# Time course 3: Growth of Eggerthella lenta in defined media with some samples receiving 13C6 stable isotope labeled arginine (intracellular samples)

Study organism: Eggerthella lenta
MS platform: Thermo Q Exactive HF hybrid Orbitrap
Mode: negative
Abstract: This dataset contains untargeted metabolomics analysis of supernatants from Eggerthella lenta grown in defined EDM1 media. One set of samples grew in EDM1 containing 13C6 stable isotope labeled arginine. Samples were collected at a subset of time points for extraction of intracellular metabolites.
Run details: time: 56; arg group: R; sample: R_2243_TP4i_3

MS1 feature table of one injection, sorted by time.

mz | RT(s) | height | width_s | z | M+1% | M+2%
490.9415 | 542 | 1.6e4 | 5 | - | - | -
111.0200 | 543 | 1.2e5 | 5 | - | - | -
91.0195 | 543 | 6.0e4 | 40 | - | - | -
115.9435 | 543 | 3.0e4 | 9 | - | - | -
102.9569 | 543 | 1.7e4 | 18 | - | - | -
159.9392 | 543 | 1.7e4 | 21 | - | - | -
144.9559 | 543 | 1.4e4 | 12 | - | - | -
380.9877 | 543 | 1.3e4 | 5 | - | - | -
115.9445 | 544 | 2.6e4 | 11 | - | - | -
91.0068 | 544 | 1.9e4 | 10 | - | - | -
180.9731 | 545 | 2.2e4 | 17 | - | - | -
132.8679 | 545 | 6.2e4 | 15 | - | - | -
215.8769 | 545 | 6.2e4 | 17 | - | - | -
134.8651 | 545 | 3.7e4 | 19 | - | - | -
207.9187 | 545 | 2.3e4 | 17 | - | - | -
146.9987 | 545 | 2.0e4 | 12 | - | - | -
187.8611 | 545 | 1.9e4 | 14 | - | - | -
165.0751 | 546 | 2.1e4 | 10 | - | - | -
188.9333 | 546 | 2.0e4 | 22 | - | - | -
265.8511 | 546 | 1.7e4 | 11 | - | - | -
258.0808 | 546 | 1.5e4 | 19 | - | - | -
212.0204 | 546 | 1.5e4 | 20 | - | - | -
294.8311 | 546 | 1.3e4 | 17 | - | - | -
115.8968 | 547 | 2.4e4 | 8 | - | - | -
449.9743 | 548 | 8.9e4 | 4 | 1 | 18 | -
701.1054 | 548 | 2.1e4 | 3 | - | - | -
285.9088 | 548 | 1.7e4 | 18 | - | - | -
87.5127 | 548 | 1.6e4 | 4 | - | - | -
248.9220 | 548 | 1.9e5 | 20 | - | - | -
448.0263 | 548 | 9.1e4 | 6 | 1 | 14 | -
446.1423 | 548 | 6.0e4 | 3 | - | - | -
440.0186 | 548 | 4.6e4 | 4 | - | - | -
470.0083 | 548 | 3.9e4 | 4 | - | - | -
362.8758 | 548 | 3.3e4 | 8 | - | - | -
471.9563 | 548 | 3.1e4 | 4 | - | - | -
435.0269 | 548 | 3.1e4 | 4 | - | - | -
207.9313 | 548 | 2.1e4 | 21 | - | - | -
491.9910 | 548 | 2.1e4 | 4 | - | - | -
249.9222 | 548 | 1.9e4 | 13 | - | - | -
225.8976 | 548 | 1.6e4 | 12 | - | - | -
146.9277 | 548 | 1.3e4 | 21 | - | - | -
160.9356 | 549 | 6.1e4 | 21 | - | - | -
258.9161 | 549 | 3.8e4 | 17 | - | - | -
214.8799 | 549 | 3.3e4 | 17 | - | - | -
102.9488 | 549 | 3.3e4 | 25 | - | - | -
255.8225 | 549 | 2.6e4 | 3 | - | - | -
257.8196 | 549 | 2.5e4 | 3 | - | - | -
199.8511 | 549 | 2.4e4 | 17 | - | - | -
171.9107 | 549 | 2.3e4 | 21 | - | - | -
143.9156 | 549 | 2.1e4 | 19 | - | - | -
238.8702 | 549 | 1.3e4 | 17 | - | - | -
132.0303 | 550 | 1.0e5 | 4 | - | - | -
181.9473 | 550 | 6.3e4 | 4 | - | - | -
221.9030 | 550 | 2.5e4 | 19 | - | - | -
116.9517 | 550 | 2.3e4 | 21 | - | - | -
254.9268 | 550 | 1.7e4 | 7 | - | - | -
117.0426 | 550 | 1.3e4 | 19 | - | - | -
164.9570 | 551 | 1.6e5 | 4 | - | - | -
78.9582 | 551 | 1.5e5 | 5 | - | - | -
161.9137 | 551 | 7.8e4 | 4 | - | - | -
216.8538 | 551 | 6.5e4 | 7 | - | - | -
316.8536 | 551 | 4.6e4 | 2 | - | - | -
179.8922 | 551 | 3.3e4 | 2 | - | - | -
159.9653 | 551 | 1.7e5 | 3 | - | - | -
216.9286 | 551 | 1.7e5 | 15 | - | - | -
335.8747 | 551 | 6.9e4 | 2 | - | - | -
259.8588 | 551 | 6.1e4 | 3 | - | - | -
421.0060 | 551 | 3.8e4 | 6 | - | - | -
198.9180 | 551 | 2.8e4 | 14 | - | - | -
80.9749 | 551 | 1.3e4 | 23 | - | - | -
207.0511 | 551 | 1.2e4 | 15 | - | - | -
115.0400 | 553 | 2.4e4 | 47 | - | - | -
116.0717 | 553 | 1.3e5 | 62 | - | - | -
152.0023 | 553 | 7.5e4 | 5 | - | - | -
91.0203 | 553 | 4.7e4 | 8 | - | - | -
88.0405 | 553 | 4.7e4 | 10 | - | - | -
490.8819 | 553 | 2.8e4 | 8 | - | - | -
68.0142 | 553 | 2.0e4 | 12 | - | - | -
178.9402 | 554 | 1.1e5 | 7 | - | - | -
73.2327 | 554 | 7.6e4 | 12 | - | - | -
97.2393 | 554 | 6.4e4 | 6 | - | - | -
96.7011 | 554 | 5.7e4 | 6 | - | - | -
195.7157 | 554 | 2.7e4 | 11 | - | - | -
172.1092 | 554 | 2.2e4 | 3 | - | - | -
98.9491 | 554 | 2.0e4 | 17 | - | - | -
132.9464 | 554 | 1.7e4 | 5 | - | - | -
292.8361 | 555 | 8.2e4 | 9 | - | - | -
684.8323 | 555 | 7.9e4 | 7 | - | - | -
80.9633 | 555 | 5.0e4 | 9 | - | - | -
374.8386 | 555 | 3.0e4 | 11 | - | - | -
158.9254 | 556 | 1.5e5 | 8 | - | - | -
195.9505 | 556 | 7.1e4 | 7 | - | - | -
414.8464 | 556 | 6.0e4 | 11 | - | - | -
276.8523 | 556 | 2.8e4 | 12 | - | - | -
97.7257 | 556 | 2.7e4 | 12 | - | - | -
472.8156 | 556 | 2.1e4 | 12 | - | - | -
276.8612 | 556 | 1.8e5 | 10 | 1 | 15 | -
512.8233 | 556 | 1.7e5 | 9 | - | - | -
73.2313 | 556 | 9.8e4 | 11 | - | - | -
392.9051 | 556 | 7.5e4 | 11 | - | - | -
292.9087 | 556 | 6.3e4 | 8 | - | - | -
293.0211 | 556 | 5.9e4 | 7 | - | - | -
194.9312 | 556 | 5.2e4 | 9 | - | - | -
782.8090 | 556 | 4.2e4 | 6 | - | - | -
97.7274 | 556 | 2.5e4 | 9 | - | - | -
212.0176 | 556 | 2.0e4 | 20 | - | - | -
164.9570 | 557 | 1.3e5 | 13 | - | - | -
293.0165 | 557 | 1.1e5 | 11 | - | - | -
610.8005 | 557 | 7.0e4 | 11 | - | - | -
292.9431 | 557 | 6.6e4 | 8 | - | - | -
194.9618 | 557 | 4.7e4 | 11 | - | - | -
292.8267 | 557 | 4.7e4 | 8 | - | - | -
144.0455 | 557 | 4.3e4 | 3 | - | - | -
804.7919 | 557 | 3.4e4 | 3 | - | - | -
414.8866 | 557 | 2.2e4 | 7 | - | - | -
79.9669 | 557 | 1.9e4 | 7 | - | - | -
178.0511 | 557 | 1.8e4 | 4 | - | - | -
212.1318 | 557 | 1.7e4 | 21 | - | - | -
398.8866 | 557 | 1.5e4 | 8 | - | - | -
180.9309 | 557 | 1.5e4 | 8 | - | - | -
706.8141 | 558 | 3.9e4 | 10 | - | - | -
508.9948 | 558 | 3.9e4 | 8 | - | - | -
194.1820 | 558 | 3.0e4 | 9 | - | - | -
608.9205 | 558 | 2.2e4 | 6 | - | - | -
428.8569 | 558 | 1.9e4 | 8 | - | - | -
96.9660 | 559 | 2.0e5 | 7 | - | - | -
90.9883 | 559 | 5.8e4 | 8 | - | - | -
544.7979 | 559 | 2.0e4 | 6 | - | - | -
194.9329 | 560 | 3.7e4 | 4 | - | - | -
194.9634 | 560 | 3.5e4 | 6 | - | - | -
295.8720 | 560 | 2.3e4 | 8 | - | - | -
412.8982 | 560 | 1.5e4 | 5 | - | - | -
392.8490 | 561 | 3.3e4 | 6 | - | - | -
390.8706 | 561 | 2.6e4 | 7 | - | - | -
292.8774 | 561 | 1.5e4 | 5 | - | - | -
213.0735 | 561 | 1.3e4 | 5 | - | - | -
115.9207 | 561 | 1.9e5 | 4 | - | - | -
331.1742 | 561 | 5.0e4 | 3 | - | - | -
630.8191 | 561 | 2.8e4 | 8 | - | - | -
510.8596 | 562 | 2.0e5 | 13 | - | - | -
444.8199 | 562 | 1.1e5 | 10 | - | - | -
243.8637 | 562 | 2.8e4 | 7 | - | - | -
446.8207 | 562 | 2.8e4 | 13 | - | - | -
643.9472 | 562 | 1.8e4 | 3 | - | - | -
421.0054 | 562 | 1.5e4 | 4 | - | - | -
237.8977 | 563 | 1.3e5 | 5 | - | - | -
198.8934 | 563 | 1.2e5 | 14 | - | - | -
194.9571 | 563 | 7.2e4 | 2 | - | - | -
296.8204 | 563 | 7.1e4 | 5 | 1 | 25 | -
216.8540 | 563 | 4.1e4 | 4 | - | - | -
532.8418 | 563 | 3.6e4 | 13 | - | - | -
346.8431 | 563 | 3.2e4 | 14 | - | - | -
341.0485 | 563 | 2.8e4 | 3 | - | - | -
134.8947 | 563 | 2.4e4 | 6 | - | - | -
254.9135 | 563 | 2.3e4 | 9 | - | - | -
564.7787 | 563 | 2.1e4 | 6 | - | - | -
207.0146 | 563 | 2.1e4 | 6 | - | - | -
334.8799 | 563 | 3.1e4 | 4 | - | - | -
161.9137 | 563 | 2.9e4 | 5 | - | - | -
238.8979 | 563 | 1.9e4 | 5 | - | - | -
118.9267 | 563 | 1.6e4 | 6 | - | - | -
159.9653 | 564 | 1.5e5 | 4 | - | - | -
90.9874 | 564 | 5.5e4 | 5 | - | - | -
210.9626 | 564 | 5.2e4 | 4 | - | - | -
212.0199 | 564 | 1.8e4 | 10 | - | - | -
132.8679 | 564 | 1.8e4 | 3 | - | - | -
467.0354 | 565 | 2.0e5 | 3 | - | - | -
252.0393 | 565 | 1.7e5 | 5 | - | - | -
88.9880 | 565 | 2.0e4 | 4 | - | - | -
130.0510 | 565 | 1.8e5 | 18 | - | - | -
111.0200 | 565 | 1.5e5 | 31 | - | - | -
91.0203 | 565 | 5.1e4 | 8 | - | - | -
93.0458 | 565 | 4.7e4 | 4 | - | - | -
207.0512 | 565 | 2.4e4 | 12 | - | - | -
739.2639 | 565 | 1.8e4 | 5 | - | - | -
91.0001 | 565 | 1.7e4 | 6 | - | - | -
116.9969 | 565 | 1.6e4 | 8 | - | - | -
202.9291 | 565 | 1.4e4 | 8 | - | - | -
135.0299 | 566 | 1.7e5 | 17 | - | - | -
179.1245 | 566 | 1.2e5 | 3 | - | - | -
241.0920 | 566 | 1.1e5 | 5 | - | - | -
165.0404 | 566 | 9.0e4 | 5 | - | - | -
236.1002 | 566 | 6.9e4 | 3 | - | - | -
172.4647 | 566 | 6.8e4 | 3 | - | - | -
173.7476 | 566 | 6.6e4 | 3 | - | - | -
695.4407 | 566 | 5.5e4 | 3 | - | - | -
155.0594 | 566 | 4.5e4 | 3 | - | - | -
98.9392 | 566 | 3.5e4 | 6 | - | - | -
328.1740 | 566 | 3.5e4 | 3 | - | - | -
132.0796 | 566 | 3.2e4 | 3 | - | - | -
369.1984 | 566 | 3.1e4 | 5 | - | - | -
110.0723 | 566 | 2.6e4 | 3 | - | - | -
137.0355 | 566 | 2.4e4 | 5 | - | - | -
67.7709 | 566 | 2.3e4 | 5 | - | - | -
85.0044 | 566 | 2.2e4 | 4 | - | - | -
116.0376 | 566 | 1.7e4 | 10 | - | - | -
128.0615 | 566 | 1.7e4 | 18 | - | - | -
143.0543 | 566 | 1.7e4 | 8 | - | - | -
123.0088 | 566 | 1.7e4 | 12 | - | - | -
124.0403 | 566 | 1.5e4 | 10 | - | - | -
118.0298 | 566 | 1.5e4 | 7 | - | - | -
116.0580 | 566 | 1.4e4 | 19 | - | - | -
158.0459 | 566 | 1.3e4 | 16 | - | - | -
209.0813 | 567 | 1.8e4 | 5 | - | - | -
233.1548 | 567 | 1.6e4 | 14 | - | - | -
119.0349 | 567 | 3.8e4 | 3 | - | - | -
584.3239 | 567 | 2.5e4 | 3 | - | - | -
118.9267 | 567 | 2.4e4 | 4 | - | - | -
467.1751 | 567 | 1.6e4 | 8 | - | - | -
117.0423 | 567 | 1.6e4 | 21 | - | - | -
100.9356 | 567 | 1.2e4 | 5 | - | - | -
717.2829 | 568 | 6.3e4 | 5 | 1 | 23 | -
90.9877 | 568 | 5.6e4 | 18 | - | - | -
217.0579 | 568 | 4.4e4 | 3 | - | - | -
815.2601 | 568 | 3.4e4 | 5 | - | - | -
565.1522 | 568 | 3.4e4 | 6 | - | - | -
253.9877 | 568 | 1.7e4 | 4 | - | - | -
369.0584 | 569 | 1.8e5 | 11 | 1 | 6 | -
642.1503 | 569 | 1.8e4 | 4 | - | - | -
728.2036 | 569 | 1.5e4 | 3 | - | - | -
74.0248 | 569 | 1.4e4 | 9 | - | - | -
739.1249 | 569 | 3.4e4 | 4 | - | - | -
390.8705 | 569 | 2.3e4 | 6 | - | - | -
159.9653 | 570 | 1.7e5 | 5 | - | - | -
229.9373 | 570 | 1.0e5 | 5 | - | - | -
233.9300 | 570 | 5.6e4 | 5 | - | - | -
303.1311 | 570 | 4.9e4 | 2 | - | - | -
248.9219 | 570 | 3.6e4 | 3 | - | - | -
210.9624 | 570 | 3.2e4 | 3 | - | - | -
663.1296 | 570 | 2.7e4 | 4 | - | - | -
837.1007 | 570 | 1.9e4 | 3 | - | - | -
334.0772 | 570 | 1.3e4 | 5 | - | - | -
520.9551 | 570 | 1.3e4 | 7 | - | - | -
203.9369 | 570 | 1.3e4 | 4 | - | - | -
761.1065 | 570 | 1.2e4 | 4 | - | - | -
134.8947 | 571 | 1.8e4 | 4 | - | - | -
134.8652 | 571 | 1.3e4 | 4 | - | - | -
171.9105 | 572 | 2.2e4 | 2 | - | - | -
189.9404 | 572 | 1.3e4 | 4 | - | - | -
565.0128 | 573 | 7.0e4 | 8 | - | - | -
391.0405 | 573 | 6.7e4 | 9 | - | - | -
489.0176 | 573 | 5.0e4 | 9 | - | - | -
586.9950 | 573 | 3.8e4 | 7 | - | - | -
118.9268 | 573 | 3.2e4 | 7 | - | - | -
272.0657 | 573 | 3.2e4 | 14 | - | - | -
327.0329 | 573 | 3.0e4 | 4 | - | - | -
243.0752 | 573 | 2.2e4 | 4 | - | - | -
684.9722 | 573 | 2.0e4 | 7 | - | - | -
662.9900 | 573 | 1.8e4 | 5 | - | - | -
510.9996 | 573 | 1.4e4 | 7 | - | - | -
96.9517 | 573 | 1.3e5 | 6 | - | - | -
96.9734 | 573 | 5.6e4 | 10 | - | - | -
390.9007 | 573 | 4.2e4 | 13 | - | - | -
105.0193 | 573 | 2.7e4 | 5 | - | - | -
274.1046 | 573 | 1.8e4 | 4 | - | - | -
332.0322 | 573 | 1.6e4 | 3 | - | - | -
222.0444 | 573 | 1.4e4 | 10 | - | - | -
93.0458 | 573 | 1.4e4 | 5 | - | - | -
134.9434 | 573 | 1.3e4 | 16 | - | - | -
294.9278 | 573 | 1.3e4 | 8 | - | - | -
114.0197 | 573 | 1.3e4 | 61 | - | - | -
132.9235 | 573 | 1.2e4 | 29 | - | - | -
404.1011 | 574 | 3.0e4 | 4 | - | - | -
254.9136 | 574 | 2.3e4 | 5 | - | - | -
137.0356 | 574 | 2.2e4 | 9 | - | - | -
155.0593 | 574 | 1.8e4 | 4 | - | - | -
263.1726 | 575 | 2.0e5 | 3 | - | - | -
229.0596 | 575 | 1.7e5 | 5 | - | - | -
277.0129 | 575 | 7.3e4 | 5 | - | - | -
132.0797 | 575 | 6.7e4 | 3 | - | - | -
293.0635 | 575 | 5.4e4 | 12 | - | - | -
227.0707 | 575 | 4.3e4 | 3 | - | - | -
174.9469 | 575 | 3.9e4 | 4 | - | - | -
132.0666 | 575 | 2.3e4 | 5 | - | - | -
363.0977 | 575 | 2.2e4 | 4 | - | - | -
216.0604 | 575 | 1.8e4 | 4 | - | - | -
233.1143 | 575 | 1.6e4 | 6 | - | - | -
330.8798 | 575 | 1.5e4 | 6 | - | - | -
102.0197 | 575 | 1.5e5 | 66 | - | - | -
231.0080 | 575 | 5.7e4 | 5 | - | - | -
328.9846 | 575 | 5.5e4 | 7 | - | - | -
198.9179 | 575 | 5.0e4 | 20 | - | - | -
365.0979 | 575 | 4.5e4 | 7 | - | - | -
380.9562 | 575 | 3.2e4 | 7 | - | - | -
214.0052 | 575 | 3.0e4 | 4 | - | - | -
187.0180 | 575 | 2.9e4 | 4 | - | - | -
293.1761 | 575 | 2.1e4 | 7 | - | - | -
367.0934 | 575 | 1.7e4 | 6 | - | - | -
232.9025 | 575 | 1.4e4 | 16 | - | - | -
444.8202 | 576 | 4.3e4 | 21 | - | - | -
132.9463 | 576 | 4.3e4 | 14 | - | - | -
232.9446 | 576 | 2.6e4 | 20 | - | - | -
304.9679 | 576 | 2.0e4 | 4 | - | - | -
158.9254 | 576 | 1.5e4 | 16 | - | - | -
302.9671 | 576 | 1.2e4 | 4 | - | - | -
412.8828 | 577 | 1.8e5 | 21 | - | - | -
132.0302 | 577 | 6.8e4 | 9 | - | - | -
284.9161 | 577 | 4.4e4 | 20 | - | - | -
346.8430 | 577 | 4.1e4 | 21 | - | - | -
510.8597 | 577 | 3.5e4 | 21 | - | - | -
196.9509 | 577 | 3.0e4 | 16 | - | - | -
237.0841 | 577 | 1.8e4 | 8 | - | - | -
419.0648 | 577 | 1.7e4 | 8 | - | - | -
178.0511 | 577 | 1.6e4 | 33 | - | - | -
194.0823 | 577 | 1.5e4 | 7 | - | - | -
343.9954 | 577 | 1.5e4 | 6 | - | - | -
84.0092 | 577 | 1.3e4 | 13 | - | - | -
155.0463 | 577 | 1.2e4 | 11 | - | - | -
187.0977 | 577 | 1.2e4 | 18 | - | - | -
187.8889 | 577 | 1.2e4 | 10 | - | - | -
96.9526 | 578 | 1.1e5 | 7 | - | - | -
336.8876 | 578 | 6.6e4 | 20 | - | - | -
630.8188 | 578 | 1.5e4 | 18 | - | - | -
117.9287 | 578 | 1.6e5 | 14 | 1 | 9 | -
382.9566 | 578 | 7.6e4 | 9 | - | - | -
547.0746 | 578 | 5.8e4 | 4 | - | - | -
417.0695 | 578 | 3.6e4 | 8 | - | - | -
133.0143 | 578 | 3.6e4 | 7 | - | - | -
91.0068 | 578 | 2.8e4 | 11 | - | - | -
384.9518 | 578 | 2.7e4 | 8 | - | - | -
131.0350 | 578 | 2.5e4 | 48 | - | - | -
502.9155 | 578 | 2.1e4 | 8 | - | - | -
482.9291 | 578 | 2.1e4 | 7 | - | - | -
147.0299 | 578 | 1.9e4 | 21 | - | - | -
289.0334 | 578 | 1.8e4 | 5 | - | - | -
194.9981 | 578 | 1.7e4 | 10 | - | - | -
698.8699 | 578 | 1.2e4 | 9 | - | - | -
165.0193 | 578 | 1.2e4 | 12 | - | - | -
130.0510 | 579 | 1.5e5 | 4 | - | - | -
114.9341 | 579 | 7.4e4 | 23 | - | - | -
280.0432 | 579 | 7.3e4 | 4 | - | - | -
480.9336 | 579 | 4.7e4 | 7 | - | - | -
118.9269 | 579 | 3.5e4 | 20 | - | - | -
279.0133 | 579 | 3.2e4 | 10 | - | - | -
330.9849 | 579 | 2.6e4 | 8 | - | - | -
115.9431 | 579 | 1.5e4 | 22 | - | - | -
212.1337 | 579 | 1.4e4 | 9 | - | - | -
281.0089 | 579 | 1.3e4 | 11 | - | - | -
148.9188 | 580 | 4.4e4 | 11 | - | - | -
578.9108 | 580 | 1.7e4 | 9 | - | - | -
284.9795 | 580 | 1.3e4 | 12 | - | - | -
192.9289 | 581 | 1.4e5 | 11 | - | - | -
194.9245 | 581 | 5.9e4 | 9 | - | - | -
90.9337 | 581 | 5.5e4 | 11 | - | - | -
92.9291 | 581 | 2.9e4 | 10 | - | - | -
600.8930 | 581 | 2.0e4 | 10 | - | - | -
148.9390 | 581 | 1.7e4 | 8 | - | - | -
88.9881 | 581 | 1.6e4 | 27 | - | - | -
146.9235 | 581 | 1.1e5 | 11 | - | - | -
91.0201 | 581 | 4.9e4 | 7 | - | - | -
200.8903 | 581 | 1.8e4 | 12 | - | - | -
231.9443 | 581 | 1.6e4 | 11 | - | - | -
296.8718 | 582 | 2.3e4 | 13 | - | - | -
96.9603 | 583 | 1.4e5 | 6 | - | - | -
357.0437 | 584 | 6.7e4 | 3 | - | - | -
446.8207 | 584 | 2.6e4 | 15 | - | - | -
348.8434 | 584 | 2.2e4 | 13 | - | - | -
178.8843 | 584 | 8.7e4 | 15 | - | - | -
194.9005 | 584 | 4.9e4 | 13 | - | - | -
210.9626 | 584 | 4.7e4 | 14 | - | - | -
154.9050 | 584 | 1.8e4 | 14 | - | - | -
662.1033 | 584 | 1.7e4 | 3 | - | - | -
207.0148 | 584 | 1.3e4 | 14 | - | - | -
116.9210 | 585 | 1.1e5 | 17 | - | - | -
198.8943 | 585 | 4.6e4 | 15 | - | - | -
197.8951 | 586 | 1.0e5 | 15 | 1 | 11 | -
237.8977 | 586 | 6.4e4 | 23 | - | - | -
678.0967 | 586 | 4.9e4 | 3 | - | - | -
115.8979 | 586 | 1.6e4 | 15 | - | - | -
118.0510 | 587 | 1.8e5 | 6 | - | - | -
130.0510 | 587 | 1.5e5 | 6 | - | - | -
117.9287 | 587 | 1.3e5 | 15 | - | - | -
134.8947 | 587 | 7.5e4 | 8 | - | - | -
96.9865 | 587 | 6.0e4 | 5 | - | - | -
434.8648 | 587 | 5.4e4 | 20 | - | - | -
196.9509 | 587 | 2.2e4 | 6 | - | - | -
259.8586 | 587 | 2.1e4 | 11 | - | - | -
193.9268 | 587 | 1.6e4 | 49 | - | - | -
253.0325 | 587 | 1.5e4 | 4 | - | - | -
96.9512 | 587 | 4.5e4 | 8 | - | - | -
61.9971 | 587 | 3.1e4 | 5 | - | - | -
116.9519 | 587 | 2.1e4 | 19 | - | - | -
468.8030 | 587 | 1.5e4 | 11 | - | - | -
554.8239 | 587 | 1.4e4 | 17 | - | - | -
194.9965 | 587 | 1.4e4 | 8 | - | - | -
196.9446 | 587 | 1.3e4 | 7 | - | - | -
112.9373 | 589 | 1.0e5 | 3 | - | - | -
466.8021 | 589 | 2.4e4 | 19 | - | - | -
294.8716 | 590 | 4.5e4 | 13 | - | - | -
181.9473 | 590 | 4.5e4 | 12 | - | - | -
136.8916 | 590 | 3.1e4 | 11 | - | - | -
414.8311 | 590 | 2.4e4 | 11 | - | - | -
456.8469 | 590 | 1.5e4 | 19 | - | - | -
155.8657 | 590 | 1.5e4 | 8 | - | - | -
652.8009 | 590 | 1.4e4 | 9 | - | - | -
146.9660 | 590 | 7.4e4 | 8 | - | - | -
179.8921 | 590 | 4.0e4 | 12 | - | - | -
532.8421 | 590 | 3.3e4 | 20 | - | - | -
213.8800 | 590 | 2.7e4 | 12 | - | - | -
153.8686 | 590 | 2.0e4 | 8 | - | - | -
